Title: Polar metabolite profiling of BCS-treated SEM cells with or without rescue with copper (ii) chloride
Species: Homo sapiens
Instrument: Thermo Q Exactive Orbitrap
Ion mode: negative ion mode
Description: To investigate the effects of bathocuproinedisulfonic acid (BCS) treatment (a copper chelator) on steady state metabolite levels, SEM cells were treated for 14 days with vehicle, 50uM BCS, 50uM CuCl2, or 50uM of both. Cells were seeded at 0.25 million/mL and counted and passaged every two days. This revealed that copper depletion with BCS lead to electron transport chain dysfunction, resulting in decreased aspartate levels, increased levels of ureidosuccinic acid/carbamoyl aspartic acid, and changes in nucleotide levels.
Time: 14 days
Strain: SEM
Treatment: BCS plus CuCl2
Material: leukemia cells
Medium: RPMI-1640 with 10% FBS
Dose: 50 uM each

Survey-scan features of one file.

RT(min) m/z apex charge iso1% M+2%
1.96 185.155 6.1e5 - - -
1.96 249.150 4.6e5 - - -
1.96 528.273 3.7e5 - - -
1.96 311.223 3.6e5 - - -
1.96 240.034 2.6e5 - - -
1.96 240.060 2.3e5 - - -
1.96 354.102 2.2e5 - - -
1.96 236.484 2.1e5 - - -
1.96 300.205 2.0e5 - - -
1.96 319.228 1.6e5 - - -
1.96 887.569 1.6e5 - - -
1.96 673.486 1.4e5 - - -
1.96 263.165 1.3e5 - - -
1.96 257.176 1.1e5 - - -
1.98 257.981 5.0e5 - - -
1.98 323.187 1.8e5 - - -
1.98 279.160 1.7e5 - - -
1.98 325.202 1.7e5 - - -
1.98 255.160 1.5e5 - - -
1.98 336.226 1.2e5 - - -
1.98 763.567 1.7e6 1 50 -
1.98 332.985 4.5e5 - - -
1.98 872.608 4.0e5 - - -
1.98 211.134 3.3e5 - - -
1.98 253.145 3.0e5 - - -
1.98 505.187 2.6e5 1 42 -
1.98 307.155 2.2e5 - - -
1.98 353.234 2.2e5 - - -
1.98 521.182 2.0e5 - - -
1.98 761.552 1.9e5 - - -
1.98 499.100 1.8e5 - - -
1.98 524.277 1.5e5 - - -
1.98 315.255 1.4e5 - - -
1.98 285.207 1.4e5 - - -
1.98 331.156 1.4e5 - - -
1.98 579.936 1.3e5 - - -
1.98 746.517 1.3e5 - - -
1.98 247.170 1.0e5 - - -
2.00 363.081 1.6e5 - - -
2.01 860.617 4.9e5 1 58 -
